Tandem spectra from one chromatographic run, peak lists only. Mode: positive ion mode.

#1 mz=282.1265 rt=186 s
| m/z | rel. int. |
|---|---|
| 245.1374 | 100 |
| 227.1341 | 93 |
| 183.1007 | 70 |
| 227.0607 | 62 |
| 165.0905 | 57 |
| 265.1491 | 56 |
| 171.1042 | 45 |
| 266.1904 | 38 |
| 245.0703 | 38 |
| 191.0408 | 37 |
| 135.0293 | 36 |
| 175.0400 | 34 |
| 171.1492 | 31 |
| 228.1328 | 31 |
| 143.1520 | 29 |
| 183.0660 | 29 |
| 101.0595 | 29 |
| 176.0500 | 29 |

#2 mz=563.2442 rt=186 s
| m/z | rel. int. |
|---|---|
| 319.1075 | 100 |
| 301.0972 | 94 |
| 563.2358 | 78 |
| 307.1512 | 52 |
| 227.0571 | 33 |
| 245.0671 | 33 |
| 285.1289 | 29 |
| 303.1128 | 26 |
| 321.1282 | 26 |
| 263.0829 | 25 |
| 286.1378 | 23 |
| 561.1591 | 23 |
| 181.0506 | 22 |
| 322.1335 | 22 |
| 430.1389 | 22 |
| 311.0818 | 21 |
| 453.1612 | 21 |
| 155.0278 | 20 |

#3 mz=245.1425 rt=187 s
| m/z | rel. int. |
|---|---|
| 125.0970 | 100 |
| 227.1287 | 99 |
| 189.1136 | 91 |
| 107.0844 | 85 |
| 171.1019 | 47 |
| 97.1025 | 35 |
| 131.0854 | 29 |
| 190.1302 | 28 |
| 135.1172 | 26 |
| 159.0329 | 26 |
| 190.1066 | 26 |
| 217.0423 | 26 |
| 227.0925 | 26 |
| 171.0410 | 25 |
| 136.0836 | 25 |
| 243.1605 | 24 |
| 166.0533 | 24 |
| 211.1283 | 24 |

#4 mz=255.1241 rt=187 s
| m/z | rel. int. |
|---|---|
| 255.1221 | 100 |
| 202.0919 | 9 |
| 209.1146 | 9 |
| 110.0126 | 9 |
| 253.1452 | 9 |
| 109.1043 | 8 |
| 206.0608 | 8 |
| 213.0818 | 8 |
| 191.1508 | 8 |
| 241.1598 | 8 |
| 91.0545 | 8 |
| 142.0777 | 8 |
| 209.0743 | 8 |
| 171.0841 | 8 |
| 123.0770 | 8 |
| 125.0587 | 8 |
| 167.1039 | 8 |
| 209.1607 | 8 |

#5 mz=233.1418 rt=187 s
| m/z | rel. int. |
|---|---|
| 151.0761 | 100 |
| 123.0833 | 78 |
| 215.1279 | 71 |
| 197.1183 | 70 |
| 198.1215 | 22 |
| 95.0837 | 19 |
| 205.0854 | 18 |
| 105.0692 | 16 |
| 152.0785 | 14 |
| 173.0598 | 13 |
| 94.9990 | 11 |
| 169.0893 | 11 |
| 135.0085 | 10 |
| 93.0691 | 10 |
| 179.1084 | 10 |
| 223.1094 | 10 |
| 145.0677 | 10 |
| 222.1195 | 10 |

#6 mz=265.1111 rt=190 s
| m/z | rel. int. |
|---|---|
| 205.0861 | 100 |
| 173.0602 | 56 |
| 217.0872 | 34 |
| 190.0588 | 29 |
| 249.1480 | 26 |
| 205.1185 | 22 |
| 203.0679 | 19 |
| 235.0976 | 19 |
| 246.1549 | 14 |
| 238.1020 | 14 |
| 233.1059 | 13 |
| 127.0899 | 13 |
| 218.0939 | 13 |
| 226.1067 | 13 |
| 189.0871 | 13 |
| 209.0770 | 12 |
| 233.0573 | 12 |
| 145.0634 | 12 |

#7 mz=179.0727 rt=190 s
| m/z | rel. int. |
|---|---|
| 179.0714 | 100 |
| 147.0429 | 45 |
| 119.0478 | 41 |
| 161.0596 | 41 |
| 159.0679 | 20 |
| 156.0527 | 16 |
| 162.1145 | 16 |
| 133.0672 | 16 |
| 172.0641 | 16 |
| 105.0685 | 15 |
| 136.0696 | 15 |
| 151.1127 | 15 |
| 121.1043 | 14 |
| 133.1050 | 14 |
| 166.0737 | 14 |
| 123.0415 | 13 |
| 135.1194 | 13 |
| 152.0879 | 13 |

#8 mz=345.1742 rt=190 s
| m/z | rel. int. |
|---|---|
| 177.0899 | 100 |
| 163.0744 | 68 |
| 221.1185 | 65 |
| 137.0589 | 47 |
| 99.0449 | 26 |
| 312.1038 | 20 |
| 151.0746 | 18 |
| 237.0958 | 18 |
| 165.0954 | 18 |
| 195.1020 | 18 |
| 143.0914 | 18 |
| 230.1467 | 18 |
| 253.0880 | 18 |
| 228.0892 | 17 |
| 192.0432 | 17 |
| 229.1202 | 17 |
| 165.0775 | 16 |
| 212.1008 | 16 |

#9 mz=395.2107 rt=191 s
| m/z | rel. int. |
|---|---|
| 393.1927 | 100 |
| 209.0823 | 84 |
| 89.0595 | 82 |
| 188.1027 | 82 |
| 211.0958 | 77 |
| 133.0868 | 74 |
| 377.2242 | 67 |
| 207.1087 | 59 |
| 177.1104 | 58 |
| 385.2301 | 58 |
| 210.1235 | 57 |
| 245.0688 | 55 |
| 167.0935 | 54 |
| 184.1284 | 53 |
| 227.1405 | 53 |
| 299.1686 | 53 |
| 379.2512 | 53 |
| 191.0792 | 52 |

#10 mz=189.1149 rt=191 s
| m/z | rel. int. |
|---|---|
| 171.1024 | 100 |
| 189.1135 | 99 |
| 125.0966 | 46 |
| 97.1016 | 28 |
| 107.0855 | 13 |
| 172.1072 | 8 |
| 153.0906 | 8 |
| 135.0801 | 7 |
| 143.1074 | 5 |
| 126.1006 | 4 |
| 98.1039 | 3 |
| 99.0845 | 3 |
| 87.0432 | 2 |
| 106.0350 | 2 |

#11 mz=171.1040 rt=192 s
| m/z | rel. int. |
|---|---|
| 125.0976 | 100 |
| 97.1013 | 53 |
| 171.1012 | 47 |
| 107.0862 | 25 |
| 83.0861 | 15 |
| 126.0998 | 11 |
| 135.0812 | 11 |
| 153.0917 | 10 |
| 98.1057 | 7 |
| 143.1062 | 7 |
| 144.1221 | 6 |
| 91.0583 | 5 |
| 81.0696 | 5 |
| 85.0678 | 5 |
| 136.0928 | 5 |
| 93.0669 | 5 |
| 155.0996 | 5 |
| 111.0792 | 4 |

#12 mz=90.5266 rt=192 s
| m/z | rel. int. |
|---|---|
| 88.0231 | 100 |
| 79.0181 | 41 |
| 88.0021 | 36 |

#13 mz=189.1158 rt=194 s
| m/z | rel. int. |
|---|---|
| 171.1026 | 100 |
| 189.1128 | 99 |
| 125.0971 | 52 |
| 97.1020 | 20 |
| 143.1064 | 12 |
| 172.1051 | 8 |
| 99.0814 | 7 |
| 107.0859 | 6 |
| 126.1019 | 5 |
| 153.0935 | 4 |
| 173.1057 | 3 |
| 135.0796 | 3 |
| 144.1107 | 3 |
| 108.0883 | 3 |
| 154.0912 | 3 |
| 98.1046 | 2 |
| 83.0857 | 2 |
| 121.0628 | 2 |

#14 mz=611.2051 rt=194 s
| m/z | rel. int. |
|---|---|
| 303.0862 | 100 |
| 449.1444 | 25 |
| 129.0561 | 22 |
| 153.0193 | 20 |
| 233.0791 | 19 |
| 301.0742 | 16 |
| 381.2017 | 16 |
| 283.1522 | 16 |
| 181.0435 | 15 |
| 353.1743 | 15 |
| 304.0881 | 14 |
| 147.0647 | 13 |
| 349.1619 | 13 |
| 465.1380 | 13 |
| 345.0979 | 13 |
| 365.1548 | 13 |
| 365.1971 | 12 |
| 425.1887 | 12 |

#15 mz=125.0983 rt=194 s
| m/z | rel. int. |
|---|---|
| 125.0972 | 100 |
| 84.9595 | 49 |
| 97.1041 | 26 |
| 107.0869 | 25 |
| 83.0968 | 24 |
| 108.0405 | 14 |
| 106.0227 | 10 |

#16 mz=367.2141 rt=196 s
| m/z | rel. int. |
|---|---|
| 367.2101 | 100 |
| 365.1918 | 30 |
| 349.1993 | 10 |
| 350.1937 | 9 |
| 165.0920 | 8 |
| 351.2251 | 8 |
| 243.1262 | 8 |
| 136.0417 | 5 |
| 243.1510 | 5 |
| 309.1609 | 5 |
| 249.1455 | 5 |
| 288.1363 | 5 |
| 327.0886 | 5 |
| 347.1734 | 5 |
| 313.1032 | 5 |
| 265.1035 | 5 |
| 280.1356 | 5 |
| 209.1605 | 5 |

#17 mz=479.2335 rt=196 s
| m/z | rel. int. |
|---|---|
| 107.0485 | 100 |
| 281.1567 | 74 |
| 187.1130 | 62 |
| 479.2297 | 33 |
| 133.0653 | 31 |
| 181.0508 | 27 |
| 477.2277 | 26 |
| 477.1956 | 24 |
| 284.1369 | 23 |
| 305.1394 | 23 |
| 299.1692 | 22 |
| 279.1365 | 22 |
| 249.1121 | 22 |
| 157.0712 | 21 |
| 317.1826 | 21 |
| 387.0983 | 21 |
| 108.0570 | 20 |
| 151.0738 | 20 |

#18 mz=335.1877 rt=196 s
| m/z | rel. int. |
|---|---|
| 293.1067 | 100 |
| 241.1195 | 91 |
| 185.0802 | 88 |
| 333.1796 | 82 |
| 141.0877 | 79 |
| 230.1557 | 78 |
| 261.9825 | 78 |
| 165.0724 | 76 |
| 316.0010 | 76 |
| 255.0644 | 75 |
| 262.1693 | 75 |
| 161.0899 | 73 |
| 167.0009 | 73 |
| 301.1286 | 72 |
| 189.1309 | 71 |
| 244.1668 | 69 |
| 284.0531 | 69 |
| 293.1373 | 69 |

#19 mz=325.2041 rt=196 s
| m/z | rel. int. |
|---|---|
| 323.1557 | 100 |
| 323.1864 | 88 |
| 188.1114 | 50 |
| 262.0759 | 50 |
| 271.1616 | 49 |
| 297.1087 | 49 |
| 291.0930 | 47 |
| 293.1782 | 45 |
| 263.0893 | 45 |
| 121.0671 | 43 |
| 207.1036 | 43 |
| 300.0845 | 43 |
| 109.1043 | 43 |
| 214.1026 | 42 |
| 265.1974 | 41 |
| 301.0924 | 41 |
| 177.1264 | 41 |
| 250.0829 | 39 |

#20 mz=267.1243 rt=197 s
| m/z | rel. int. |
|---|---|
| 267.1219 | 100 |
| 249.1448 | 12 |
| 125.0600 | 7 |
| 170.0782 | 6 |
| 251.1341 | 6 |
| 97.1056 | 6 |
| 206.1238 | 5 |
| 181.0682 | 5 |
| 179.1425 | 5 |
| 155.1096 | 5 |
| 165.1263 | 5 |
| 129.0902 | 5 |
| 203.1439 | 5 |
| 110.1066 | 5 |
| 207.1365 | 4 |
| 129.0224 | 4 |
| 177.0417 | 4 |
| 238.1103 | 4 |

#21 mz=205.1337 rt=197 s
| m/z | rel. int. |
|---|---|
| 205.1326 | 100 |
| 178.1205 | 12 |
| 151.0493 | 4 |
| 168.0520 | 4 |
| 163.0702 | 4 |
| 176.0606 | 3 |
| 175.0928 | 3 |
| 160.0617 | 3 |
| 175.0434 | 3 |
| 149.0672 | 3 |
| 179.1265 | 3 |
| 150.0676 | 3 |
| 184.0737 | 3 |
| 193.0788 | 3 |
| 141.0855 | 3 |
| 195.0753 | 3 |
| 185.1047 | 3 |
| 114.9622 | 3 |

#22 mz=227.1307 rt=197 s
| m/z | rel. int. |
|---|---|
| 163.1104 | 100 |
| 181.1204 | 100 |
| 217.0904 | 64 |
| 209.1190 | 60 |
| 139.1102 | 49 |
| 123.1124 | 40 |
| 163.0562 | 38 |
| 191.1117 | 36 |
| 208.1374 | 36 |
| 135.1126 | 35 |
| 150.0993 | 35 |
| 113.0560 | 34 |
| 173.1001 | 34 |
| 206.0615 | 33 |
| 204.0574 | 32 |
| 125.0277 | 32 |
| 151.1153 | 32 |
| 183.0634 | 31 |

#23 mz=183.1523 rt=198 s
| m/z | rel. int. |
|---|---|
| 183.1505 | 100 |
| 156.1394 | 87 |
| 157.1440 | 4 |
| 162.0490 | 4 |
| 109.0192 | 3 |
| 139.0576 | 3 |
| 120.0338 | 3 |
| 159.0908 | 3 |
| 142.0466 | 3 |
| 160.0589 | 3 |
| 155.0347 | 3 |
| 164.0459 | 3 |
| 174.8717 | 3 |
| 172.0776 | 3 |
| 98.9936 | 3 |
| 170.0628 | 3 |
| 156.0878 | 2 |
| 97.0762 | 2 |

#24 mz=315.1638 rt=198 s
| m/z | rel. int. |
|---|---|
| 107.0497 | 100 |
| 133.0663 | 69 |
| 149.0601 | 23 |
| 134.0711 | 12 |
| 177.0902 | 12 |
| 191.1073 | 11 |
| 108.0535 | 9 |
| 297.1489 | 9 |
| 181.0506 | 8 |
| 279.1367 | 8 |
| 298.1538 | 7 |
| 151.0406 | 5 |
| 279.1618 | 5 |
| 280.1442 | 5 |
| 105.0714 | 5 |
| 165.0922 | 5 |
| 247.0242 | 4 |
| 186.1054 | 4 |

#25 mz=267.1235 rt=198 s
| m/z | rel. int. |
|---|---|
| 267.1215 | 100 |
| 99.0403 | 16 |
| 225.0811 | 12 |
| 251.1230 | 10 |
| 209.1220 | 10 |
| 193.0930 | 9 |
| 85.0312 | 9 |
| 98.0966 | 9 |
| 226.9879 | 9 |
| 184.0369 | 9 |
| 245.0918 | 9 |
| 203.1403 | 9 |
| 194.0511 | 9 |
| 95.0554 | 8 |
| 256.0798 | 8 |
| 210.1291 | 8 |
| 238.1316 | 8 |
| 93.0709 | 8 |

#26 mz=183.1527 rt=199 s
| m/z | rel. int. |
|---|---|
| 156.1394 | 100 |
| 183.1502 | 90 |
| 157.1425 | 7 |
| 165.0967 | 3 |

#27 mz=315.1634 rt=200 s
| m/z | rel. int. |
|---|---|
| 107.0498 | 100 |
| 133.0647 | 71 |
| 297.1498 | 27 |
| 177.0903 | 21 |
| 191.1090 | 18 |
| 149.0605 | 15 |
| 181.0465 | 12 |
| 108.0540 | 12 |
| 238.0939 | 11 |
| 105.0716 | 10 |
| 121.0650 | 10 |
| 192.1067 | 9 |
| 298.1512 | 9 |
| 134.0672 | 8 |
| 150.0619 | 8 |
| 283.0899 | 8 |
| 297.2101 | 8 |
| 237.0929 | 8 |

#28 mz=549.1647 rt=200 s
| m/z | rel. int. |
|---|---|
| 549.1590 | 100 |
| 181.0469 | 6 |
| 220.0335 | 5 |
| 365.1982 | 4 |
| 366.0899 | 3 |
| 206.0524 | 3 |
| 182.0505 | 3 |
| 547.1659 | 3 |
| 199.0873 | 3 |
| 337.1100 | 3 |
| 367.2090 | 2 |
| 464.6550 | 2 |
| 531.2556 | 2 |
| 546.6608 | 2 |
| 181.0761 | 2 |
| 367.1699 | 2 |
| 476.2319 | 2 |
| 233.0803 | 2 |

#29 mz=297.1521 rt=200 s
| m/z | rel. int. |
|---|---|
| 279.1373 | 100 |
| 237.0895 | 94 |
| 261.1284 | 42 |
| 133.0671 | 33 |
| 181.0574 | 32 |
| 191.1090 | 32 |
| 262.1245 | 31 |
| 177.0875 | 27 |
| 256.1368 | 26 |
| 107.0490 | 25 |
| 175.1559 | 25 |
| 211.0781 | 25 |
| 234.0780 | 25 |
| 149.1449 | 25 |
| 201.0663 | 24 |
| 286.1233 | 24 |
| 295.2403 | 24 |
| 213.0934 | 23 |

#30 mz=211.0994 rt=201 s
| m/z | rel. int. |
|---|---|
| 149.0602 | 100 |
| 105.0343 | 29 |
| 150.0644 | 11 |
| 211.0983 | 10 |
| 149.0934 | 5 |
| 201.0991 | 5 |
| 107.0827 | 5 |
| 89.0608 | 5 |
| 151.1120 | 3 |
| 151.0641 | 3 |
| 99.0409 | 3 |
| 106.0371 | 3 |
| 135.1148 | 3 |
| 209.0857 | 3 |
| 133.1005 | 3 |
| 195.1035 | 3 |
| 165.1287 | 3 |
| 199.0871 | 3 |

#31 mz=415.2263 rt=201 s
| m/z | rel. int. |
|---|---|
| 233.0793 | 100 |
| 234.0814 | 15 |
| 205.1289 | 8 |
| 167.0708 | 8 |
| 207.1019 | 4 |
| 413.2145 | 4 |
| 235.0974 | 4 |
| 173.0589 | 4 |
| 135.0801 | 4 |
| 405.1806 | 3 |
| 380.2696 | 3 |
| 179.0786 | 3 |
| 326.1355 | 3 |
| 104.0666 | 3 |
| 323.1413 | 3 |
| 270.0910 | 3 |
| 181.0477 | 3 |
| 218.0549 | 3 |

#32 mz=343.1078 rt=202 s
| m/z | rel. int. |
|---|---|
| 181.0508 | 100 |
| 137.0622 | 67 |
| 327.1587 | 50 |
| 163.0747 | 44 |
| 295.1314 | 36 |
| 133.0770 | 36 |
| 343.1073 | 29 |
| 325.0997 | 27 |
| 325.1936 | 26 |
| 300.0945 | 23 |
| 291.2119 | 22 |
| 327.2016 | 20 |
| 123.0482 | 20 |
| 171.1533 | 20 |
| 140.0495 | 19 |
| 129.0901 | 19 |
| 165.0519 | 19 |
| 196.0771 | 19 |

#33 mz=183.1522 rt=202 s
| m/z | rel. int. |
|---|---|
| 156.1391 | 100 |
| 183.1514 | 71 |
| 157.1426 | 12 |
| 161.9651 | 11 |
| 123.1211 | 5 |
| 165.1236 | 5 |
| 119.9965 | 5 |
| 173.0786 | 4 |
| 99.9661 | 4 |
| 153.0467 | 4 |
| 116.9702 | 4 |
| 125.9840 | 4 |
| 167.0446 | 4 |
| 115.9822 | 4 |
| 125.0632 | 4 |
| 181.0439 | 4 |
| 124.1168 | 4 |
| 176.0657 | 4 |

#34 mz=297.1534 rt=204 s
| m/z | rel. int. |
|---|---|
| 297.1499 | 100 |
| 279.1390 | 54 |
| 133.0650 | 46 |
| 223.0738 | 36 |
| 237.0927 | 31 |
| 279.1785 | 29 |
| 211.0736 | 29 |
| 183.0801 | 27 |
| 280.1349 | 25 |
| 152.0415 | 23 |
| 295.1424 | 22 |
| 207.0820 | 19 |
| 197.0622 | 18 |
| 213.0899 | 17 |
| 285.1176 | 17 |
| 277.0664 | 17 |
| 256.1146 | 17 |
| 202.0754 | 16 |

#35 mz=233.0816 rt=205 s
| m/z | rel. int. |
|---|---|
| 233.0804 | 100 |
| 185.0560 | 25 |
| 191.1069 | 24 |
| 99.0846 | 20 |
| 198.0889 | 20 |
| 222.0940 | 20 |
| 199.0565 | 20 |
| 205.1307 | 20 |
| 201.0522 | 19 |
| 132.0420 | 19 |
| 137.0629 | 19 |
| 172.0670 | 19 |
| 121.0674 | 18 |
| 151.0841 | 18 |
| 183.0930 | 18 |
| 184.0881 | 18 |
| 201.0932 | 18 |
| 181.0227 | 18 |

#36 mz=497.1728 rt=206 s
| m/z | rel. int. |
|---|---|
| 151.0401 | 100 |
| 313.0872 | 38 |
| 495.2502 | 34 |
| 169.0491 | 25 |
| 299.1442 | 24 |
| 495.2787 | 23 |
| 185.0831 | 22 |
| 426.0912 | 20 |
| 275.0891 | 20 |
| 120.0511 | 18 |
| 191.0794 | 17 |
| 251.1586 | 17 |
| 184.0800 | 17 |
| 389.1269 | 17 |
| 461.1227 | 17 |
| 121.1045 | 16 |
| 253.0757 | 16 |
| 319.0691 | 16 |

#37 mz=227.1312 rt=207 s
| m/z | rel. int. |
|---|---|
| 181.1231 | 100 |
| 209.1178 | 80 |
| 163.1105 | 58 |
| 191.1103 | 48 |
| 111.0448 | 46 |
| 227.1277 | 43 |
| 109.1002 | 41 |
| 145.1049 | 34 |
| 127.0729 | 33 |
| 209.1520 | 30 |
| 192.1138 | 29 |
| 153.1354 | 27 |
| 148.0678 | 26 |
| 186.0781 | 25 |
| 134.9924 | 23 |
| 204.0960 | 22 |
| 165.0623 | 21 |
| 171.0685 | 21 |

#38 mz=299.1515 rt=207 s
| m/z | rel. int. |
|---|---|
| 299.1475 | 100 |
| 150.0237 | 15 |
| 191.0794 | 14 |
| 283.1448 | 14 |
| 185.1697 | 13 |
| 99.0846 | 12 |
| 290.1129 | 12 |
| 138.0712 | 12 |
| 224.0885 | 12 |
| 101.0555 | 12 |
| 239.2444 | 12 |
| 207.1365 | 11 |
| 109.1002 | 11 |
| 133.0639 | 11 |
| 248.1106 | 11 |
| 207.1014 | 11 |
| 211.0560 | 11 |
| 226.0561 | 11 |

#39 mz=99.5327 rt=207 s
| m/z | rel. int. |
|---|---|
| 79.0166 | 100 |
| 88.0216 | 60 |
| 97.0252 | 54 |
| 89.0038 | 52 |
| 88.0068 | 48 |
| 97.0115 | 46 |
| 83.0498 | 44 |
| 97.0722 | 12 |

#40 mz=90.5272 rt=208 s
| m/z | rel. int. |
|---|---|
| 79.0191 | 100 |
| 88.0221 | 70 |
| 87.0043 | 44 |
| 89.0020 | 42 |
| 78.9996 | 34 |

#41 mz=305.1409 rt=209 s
| m/z | rel. int. |
|---|---|
| 305.1384 | 100 |
| 260.1502 | 24 |
| 137.0558 | 18 |
| 303.1891 | 17 |
| 261.1524 | 16 |
| 273.0979 | 15 |
| 255.0742 | 14 |
| 296.1541 | 14 |
| 277.1195 | 14 |
| 195.1257 | 13 |
| 99.0430 | 13 |
| 171.1180 | 13 |
| 185.0533 | 13 |
| 223.1035 | 13 |
| 243.0923 | 13 |
| 110.0377 | 12 |
| 143.0925 | 12 |
| 241.1414 | 12 |

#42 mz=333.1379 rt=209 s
| m/z | rel. int. |
|---|---|
| 137.0609 | 100 |
| 167.0705 | 79 |
| 168.0750 | 21 |
| 138.0613 | 12 |
| 315.1276 | 11 |
| 151.0740 | 10 |
| 123.0484 | 9 |
| 287.1328 | 9 |
| 331.1648 | 8 |
| 243.1130 | 8 |
| 285.1132 | 8 |
| 189.0945 | 7 |
| 178.0838 | 7 |
| 331.1060 | 7 |
| 304.1185 | 7 |
| 271.0989 | 7 |
| 300.0921 | 6 |
| 234.1282 | 6 |

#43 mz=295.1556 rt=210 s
| m/z | rel. int. |
|---|---|
| 295.1534 | 100 |
| 279.1412 | 18 |
| 161.0976 | 17 |
| 135.0779 | 10 |
| 277.1768 | 10 |
| 91.0546 | 9 |
| 95.0883 | 9 |
| 185.0939 | 8 |
| 109.0732 | 8 |
| 151.0761 | 8 |
| 183.0822 | 8 |
| 127.1103 | 8 |
| 148.0653 | 8 |
| 219.0613 | 8 |
| 237.0897 | 8 |
| 228.1044 | 8 |
| 153.0887 | 7 |
| 175.1121 | 7 |

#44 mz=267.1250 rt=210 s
| m/z | rel. int. |
|---|---|
| 267.1228 | 100 |
| 249.1493 | 67 |
| 231.1837 | 56 |
| 255.2236 | 56 |
| 159.0003 | 54 |
| 99.0469 | 52 |
| 106.0392 | 51 |
| 187.1139 | 51 |
| 231.1262 | 51 |
| 247.2492 | 49 |
| 247.0490 | 46 |
| 248.0949 | 46 |
| 137.1304 | 45 |
| 149.0957 | 45 |
| 153.1281 | 45 |
| 179.1344 | 45 |
| 183.0984 | 45 |
| 169.1270 | 42 |

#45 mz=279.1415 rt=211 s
| m/z | rel. int. |
|---|---|
| 279.1395 | 100 |
| 211.0770 | 78 |
| 212.0777 | 44 |
| 262.1459 | 41 |
| 237.0902 | 38 |
| 225.0934 | 36 |
| 201.0831 | 29 |
| 199.1153 | 29 |
| 256.1144 | 29 |
| 91.0963 | 28 |
| 203.0493 | 27 |
| 151.1127 | 27 |
| 257.0900 | 26 |
| 235.0974 | 26 |
| 259.0818 | 26 |
| 234.1159 | 25 |
| 183.1144 | 24 |
| 197.1068 | 23 |

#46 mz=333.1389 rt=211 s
| m/z | rel. int. |
|---|---|
| 167.0709 | 100 |
| 137.0593 | 56 |
| 168.0734 | 16 |
| 267.1717 | 14 |
| 271.0916 | 13 |
| 145.0488 | 12 |
| 317.1662 | 12 |
| 207.0962 | 12 |
| 309.0806 | 12 |
| 290.0855 | 10 |
| 149.0583 | 10 |
| 153.0556 | 10 |
| 173.0995 | 10 |
| 190.1450 | 10 |
| 303.1201 | 10 |
| 314.1395 | 10 |
| 272.1015 | 10 |
| 295.1991 | 10 |

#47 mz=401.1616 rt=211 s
| m/z | rel. int. |
|---|---|
| 401.1593 | 100 |
| 367.2390 | 86 |
| 355.0756 | 38 |
| 265.1522 | 37 |
| 155.1144 | 36 |
| 160.0988 | 36 |
| 319.0688 | 36 |
| 235.1066 | 35 |
| 383.1473 | 35 |
| 381.1900 | 34 |
| 138.0618 | 33 |
| 193.0872 | 33 |
| 211.0964 | 33 |
| 398.6970 | 33 |
| 399.1566 | 33 |
| 121.0658 | 33 |
| 233.1090 | 33 |
| 135.1195 | 32 |

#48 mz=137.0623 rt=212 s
| m/z | rel. int. |
|---|---|
| 137.0605 | 100 |
| 122.0362 | 25 |
| 94.0451 | 5 |

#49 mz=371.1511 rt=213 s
| m/z | rel. int. |
|---|---|
| 121.1001 | 100 |
| 225.1055 | 94 |
| 219.0672 | 93 |
| 181.0505 | 85 |
| 163.1197 | 82 |
| 336.2278 | 81 |
| 352.2086 | 81 |
| 121.0650 | 77 |
| 271.1422 | 75 |
| 295.0523 | 74 |
| 200.0882 | 73 |
| 352.1455 | 73 |
| 369.2290 | 73 |
| 352.1082 | 72 |
| 167.1193 | 69 |
| 270.1632 | 69 |
| 354.1202 | 69 |
| 338.2029 | 68 |

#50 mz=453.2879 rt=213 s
| m/z | rel. int. |
|---|---|
| 451.2632 | 100 |
| 251.1269 | 16 |
| 169.1295 | 16 |
| 435.2668 | 15 |
| 451.1773 | 14 |
| 101.0635 | 12 |
| 263.1243 | 12 |
| 303.0920 | 12 |
| 434.1934 | 11 |
| 127.0609 | 11 |
| 397.1846 | 11 |
| 421.1983 | 11 |
| 304.1393 | 11 |
| 269.1272 | 11 |
| 349.1678 | 11 |
| 277.1385 | 10 |
| 424.1378 | 10 |
| 431.0887 | 10 |

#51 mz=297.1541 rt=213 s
| m/z | rel. int. |
|---|---|
| 211.0750 | 100 |
| 288.1523 | 65 |
| 226.0830 | 63 |
| 216.0056 | 60 |
| 257.2425 | 50 |
| 220.0698 | 47 |
| 246.1052 | 47 |
| 126.1025 | 45 |
| 278.0710 | 45 |
| 244.0458 | 44 |
| 146.1030 | 43 |
| 135.0432 | 41 |
| 145.1232 | 40 |
| 171.0685 | 40 |
| 133.0616 | 39 |
| 143.0686 | 39 |
| 237.0837 | 39 |
| 180.1107 | 38 |

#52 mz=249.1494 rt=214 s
| m/z | rel. int. |
|---|---|
| 249.1475 | 100 |
| 217.1010 | 12 |
| 181.0494 | 11 |
| 166.0405 | 10 |
| 199.1069 | 9 |
| 210.1061 | 9 |
| 238.0975 | 9 |
| 219.1231 | 9 |
| 105.0761 | 9 |
| 140.0402 | 9 |
| 196.0590 | 9 |
| 226.0650 | 8 |
| 179.0652 | 8 |
| 216.9983 | 8 |
| 189.1228 | 8 |
| 107.0828 | 8 |
| 207.0706 | 8 |
| 199.0339 | 7 |

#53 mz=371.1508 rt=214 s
| m/z | rel. int. |
|---|---|
| 371.1458 | 100 |
| 123.0404 | 32 |
| 369.1887 | 26 |
| 195.0669 | 23 |
| 323.0593 | 22 |
| 307.0547 | 21 |
| 355.1204 | 21 |
| 217.1629 | 20 |
| 265.1199 | 20 |
| 329.1184 | 20 |
| 155.0773 | 20 |
| 215.1465 | 19 |
| 281.0954 | 19 |
| 137.0628 | 19 |
| 175.0453 | 19 |
| 273.0725 | 19 |
| 369.1443 | 18 |
| 107.0540 | 18 |

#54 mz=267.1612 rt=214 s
| m/z | rel. int. |
|---|---|
| 267.1573 | 100 |
| 193.0514 | 36 |
| 177.0929 | 31 |
| 251.1595 | 31 |
| 216.0963 | 30 |
| 169.1037 | 30 |
| 227.1046 | 28 |
| 140.1533 | 28 |
| 113.0623 | 27 |
| 180.9209 | 27 |
| 249.1450 | 27 |
| 133.0616 | 27 |
| 171.0971 | 27 |
| 248.1137 | 27 |
| 205.0793 | 26 |
| 233.1152 | 26 |
| 93.0653 | 26 |
| 146.0285 | 25 |

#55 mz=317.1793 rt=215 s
| m/z | rel. int. |
|---|---|
| 107.0497 | 100 |
| 147.0784 | 46 |
| 281.1534 | 31 |
| 133.0645 | 25 |
| 187.1111 | 25 |
| 161.0964 | 21 |
| 115.0389 | 14 |
| 282.1529 | 13 |
| 131.0466 | 11 |
| 299.1617 | 11 |
| 246.0800 | 11 |
| 251.1257 | 11 |
| 95.0843 | 11 |
| 158.0730 | 11 |
| 187.1409 | 11 |
| 251.0973 | 11 |
| 270.1073 | 11 |
| 286.1246 | 10 |

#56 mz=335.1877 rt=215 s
| m/z | rel. int. |
|---|---|
| 335.1845 | 100 |
| 279.1504 | 14 |
| 286.1398 | 13 |
| 147.1126 | 11 |
| 307.0893 | 10 |
| 137.0697 | 10 |
| 138.0617 | 10 |
| 168.1112 | 10 |
| 193.0871 | 10 |
| 243.0393 | 10 |
| 181.0438 | 10 |
| 225.0755 | 10 |
| 298.2123 | 10 |
| 94.0412 | 9 |
| 151.0833 | 9 |
| 300.2021 | 9 |
| 317.1321 | 9 |
| 289.6822 | 9 |

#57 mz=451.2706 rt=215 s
| m/z | rel. int. |
|---|---|
| 451.2645 | 100 |
| 237.1097 | 29 |
| 449.2376 | 23 |
| 435.2678 | 22 |
| 241.0751 | 12 |
| 167.0729 | 10 |
| 109.0627 | 8 |
| 207.1039 | 8 |
| 267.1537 | 8 |
| 299.0824 | 8 |
| 147.0836 | 8 |
| 289.0965 | 8 |
| 372.1210 | 8 |
| 377.8594 | 8 |
| 225.0767 | 8 |
| 365.1971 | 8 |
| 93.0748 | 7 |
| 189.0616 | 7 |

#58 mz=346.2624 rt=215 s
| m/z | rel. int. |
|---|---|
| 346.2617 | 100 |
| 160.1334 | 18 |
| 99.0825 | 16 |
| 310.2397 | 13 |
| 177.0904 | 12 |
| 109.1001 | 12 |
| 232.1544 | 12 |
| 219.0228 | 11 |
| 212.1298 | 10 |
| 309.2029 | 10 |
| 149.0549 | 9 |
| 212.1583 | 9 |
| 232.0739 | 9 |
| 305.0733 | 9 |
| 95.0513 | 9 |
| 246.1924 | 9 |
| 191.1012 | 8 |
| 313.0518 | 8 |

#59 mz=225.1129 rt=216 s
| m/z | rel. int. |
|---|---|
| 225.1114 | 100 |
| 161.0990 | 11 |
| 189.0898 | 10 |
| 194.0839 | 10 |
| 133.1049 | 9 |
| 175.0477 | 9 |
| 202.0917 | 8 |
| 206.0663 | 8 |
| 191.1066 | 8 |
| 127.0742 | 7 |
| 194.1616 | 7 |
| 109.1063 | 7 |
| 193.1147 | 7 |
| 135.1078 | 7 |
| 204.1026 | 7 |
| 93.0728 | 7 |
| 94.0739 | 7 |
| 179.1422 | 7 |

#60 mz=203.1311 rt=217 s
| m/z | rel. int. |
|---|---|
| 203.1290 | 100 |
| 185.1169 | 59 |
| 139.1133 | 24 |
| 121.1034 | 18 |
| 93.0690 | 11 |
| 109.0315 | 8 |
| 172.0954 | 8 |
| 186.1250 | 7 |
| 193.0566 | 7 |
| 151.0563 | 7 |
| 193.1037 | 7 |
| 181.0572 | 7 |
| 157.1235 | 7 |
| 172.1319 | 6 |
| 189.0624 | 6 |
| 98.1082 | 6 |
| 125.0955 | 6 |
| 177.0678 | 6 |

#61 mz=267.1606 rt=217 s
| m/z | rel. int. |
|---|---|
| 267.1582 | 100 |
| 235.1095 | 18 |
| 168.0543 | 17 |
| 256.0983 | 16 |
| 189.0843 | 16 |
| 167.1165 | 16 |
| 209.1172 | 16 |
| 113.1024 | 15 |
| 125.0951 | 15 |
| 175.0819 | 15 |
| 259.1393 | 14 |
| 154.0330 | 14 |
| 207.0961 | 14 |
| 83.0859 | 13 |
| 107.0477 | 13 |
| 161.0808 | 13 |
| 199.2022 | 13 |
| 125.0564 | 13 |

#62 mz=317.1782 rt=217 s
| m/z | rel. int. |
|---|---|
| 107.0500 | 100 |
| 149.0602 | 37 |
| 133.0650 | 27 |
| 187.1100 | 27 |
| 108.0543 | 24 |
| 281.1489 | 21 |
| 185.0341 | 14 |
| 109.0668 | 14 |
| 229.1031 | 14 |
| 272.1077 | 14 |
| 239.0625 | 13 |
| 288.0889 | 13 |
| 107.0743 | 13 |
| 282.2111 | 13 |
| 265.2006 | 13 |
| 287.1573 | 13 |
| 111.0419 | 13 |
| 175.1530 | 12 |

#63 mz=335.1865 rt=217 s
| m/z | rel. int. |
|---|---|
| 335.1842 | 100 |
| 319.1823 | 25 |
| 227.0833 | 17 |
| 137.0952 | 16 |
| 109.0980 | 14 |
| 305.0836 | 14 |
| 322.6798 | 13 |
| 135.1217 | 12 |
| 304.1363 | 12 |
| 161.1075 | 12 |
| 173.1360 | 12 |
| 180.1344 | 12 |
| 234.9935 | 12 |
| 293.1406 | 12 |
| 180.0784 | 12 |
| 327.1172 | 12 |
| 236.0931 | 12 |
| 290.1124 | 12 |

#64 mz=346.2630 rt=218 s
| m/z | rel. int. |
|---|---|
| 346.2623 | 100 |
| 155.1071 | 51 |
| 311.2106 | 22 |
| 232.1537 | 21 |
| 193.1230 | 21 |
| 327.1227 | 21 |
| 327.1515 | 17 |
| 99.0797 | 17 |
| 225.1470 | 16 |
| 136.0857 | 16 |
| 211.1366 | 16 |
| 95.0870 | 16 |
| 137.0636 | 15 |
| 156.1077 | 15 |
| 299.1511 | 15 |
| 149.0597 | 15 |
| 163.0280 | 14 |
| 179.1421 | 14 |

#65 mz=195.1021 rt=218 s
| m/z | rel. int. |
|---|---|
| 195.1038 | 100 |
| 183.0685 | 72 |
| 155.1143 | 66 |
| 173.0967 | 57 |
| 151.0710 | 49 |
| 139.1089 | 48 |
| 172.0457 | 48 |
| 153.0884 | 44 |
| 167.1062 | 40 |
| 137.0626 | 35 |
| 170.9927 | 32 |
| 154.9631 | 24 |
| 114.0462 | 6 |

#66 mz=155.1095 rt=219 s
| m/z | rel. int. |
|---|---|
| 155.1078 | 100 |
| 95.0863 | 35 |
| 137.0984 | 22 |
| 109.1017 | 22 |
| 119.0864 | 15 |
| 96.0871 | 10 |
| 97.0624 | 8 |
| 110.1061 | 7 |
| 95.0501 | 6 |
| 113.0605 | 6 |
| 85.0308 | 6 |
| 87.0451 | 5 |
| 99.0443 | 5 |
| 99.0814 | 5 |
| 126.0511 | 4 |
| 79.0615 | 4 |
| 111.0798 | 4 |
| 91.0550 | 4 |

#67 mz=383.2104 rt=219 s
| m/z | rel. int. |
|---|---|
| 123.0417 | 100 |
| 381.2270 | 95 |
| 381.1892 | 77 |
| 224.0884 | 65 |
| 167.0647 | 61 |
| 111.0798 | 59 |
| 124.0500 | 57 |
| 365.1934 | 49 |
| 283.7581 | 47 |
| 258.1346 | 46 |
| 240.0916 | 44 |
| 127.1147 | 42 |
| 363.0932 | 39 |
| 208.0855 | 38 |
| 368.2768 | 38 |
| 287.1003 | 37 |
| 239.1612 | 37 |
| 234.0794 | 36 |

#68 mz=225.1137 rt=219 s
| m/z | rel. int. |
|---|---|
| 225.1113 | 100 |
| 125.0921 | 55 |
| 133.0959 | 45 |
| 161.0976 | 43 |
| 184.0880 | 38 |
| 185.0532 | 38 |
| 187.0348 | 38 |
| 189.0653 | 38 |
| 133.0500 | 36 |
| 212.0720 | 35 |
| 213.0945 | 35 |
| 204.0914 | 35 |
| 159.9603 | 34 |
| 195.0752 | 31 |
| 168.0751 | 30 |
| 91.0602 | 29 |
| 215.0939 | 29 |
| 97.9704 | 29 |

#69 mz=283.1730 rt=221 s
| m/z | rel. int. |
|---|---|
| 107.0494 | 100 |
| 189.1281 | 20 |
| 147.0817 | 10 |
| 108.0531 | 7 |
| 267.1588 | 7 |
| 281.1498 | 6 |
| 231.1261 | 5 |
| 265.1504 | 5 |
| 109.1022 | 5 |
| 147.1078 | 5 |
| 248.0917 | 5 |
| 193.1205 | 5 |
| 219.0848 | 5 |
| 263.1017 | 5 |
| 211.0646 | 4 |
| 148.0871 | 4 |
| 240.0916 | 4 |
| 129.0630 | 4 |

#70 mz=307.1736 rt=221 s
| m/z | rel. int. |
|---|---|
| 307.1717 | 100 |
| 131.0489 | 86 |
| 107.0522 | 61 |
| 173.0938 | 61 |
| 187.1152 | 58 |
| 261.1844 | 36 |
| 265.1522 | 36 |
| 161.0597 | 32 |
| 267.1458 | 29 |
| 291.1396 | 29 |
| 172.0903 | 28 |
| 289.1544 | 28 |
| 235.0796 | 27 |
| 271.1276 | 27 |
| 93.0691 | 26 |
| 213.1277 | 25 |
| 142.0516 | 24 |
| 287.1340 | 24 |

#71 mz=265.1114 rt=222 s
| m/z | rel. int. |
|---|---|
| 205.0866 | 100 |
| 173.0598 | 61 |
| 217.0873 | 42 |
| 190.0638 | 22 |
| 145.0653 | 14 |
| 203.0695 | 13 |
| 223.0957 | 13 |
| 117.0708 | 11 |
| 218.0905 | 10 |
| 206.0921 | 10 |
| 174.0644 | 9 |
| 245.0852 | 9 |
| 156.0602 | 9 |
| 265.1101 | 9 |
| 235.0926 | 8 |
| 187.0733 | 8 |
| 191.1084 | 8 |
| 121.0431 | 7 |

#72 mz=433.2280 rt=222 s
| m/z | rel. int. |
|---|---|
| 307.1708 | 100 |
| 433.2230 | 61 |
| 349.1829 | 45 |
| 187.1111 | 45 |
| 107.0484 | 44 |
| 173.0941 | 39 |
| 131.0495 | 30 |
| 361.1802 | 30 |
| 293.1511 | 28 |
| 308.1718 | 26 |
| 431.2079 | 26 |
| 239.1027 | 22 |
| 133.0661 | 21 |
| 375.1873 | 19 |
| 173.0581 | 19 |
| 240.0731 | 18 |
| 343.1728 | 18 |
| 139.0762 | 17 |

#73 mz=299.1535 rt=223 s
| m/z | rel. int. |
|---|---|
| 281.1507 | 100 |
| 136.0720 | 70 |
| 165.0750 | 67 |
| 248.0471 | 58 |
| 276.1395 | 58 |
| 145.1183 | 58 |
| 191.0792 | 58 |
| 219.1024 | 58 |
| 239.2443 | 56 |
| 281.0829 | 54 |
| 268.1029 | 52 |
| 99.0429 | 51 |
| 159.0454 | 51 |
| 197.0649 | 51 |
| 297.1547 | 51 |
| 121.0978 | 50 |
| 139.0785 | 50 |
| 278.1373 | 50 |

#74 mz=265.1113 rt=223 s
| m/z | rel. int. |
|---|---|
| 205.0880 | 100 |
| 190.0635 | 44 |
| 173.0583 | 42 |
| 265.1078 | 39 |
| 145.0642 | 36 |
| 217.0851 | 36 |
| 206.0928 | 26 |
| 235.0949 | 25 |
| 203.0710 | 18 |
| 191.0656 | 17 |
| 215.0619 | 13 |
| 113.0391 | 13 |
| 154.0925 | 13 |
| 245.1133 | 13 |
| 231.0898 | 13 |
| 98.9855 | 12 |
| 204.0687 | 12 |
| 208.0569 | 12 |

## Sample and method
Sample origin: Homo sapiens
Instrument: maXis
Extract: ethanol-water (1:1)
Material: phone surface swab
Time: 4 months after first collection (Time2)
Method: maXis Impact, ESI positive
Project: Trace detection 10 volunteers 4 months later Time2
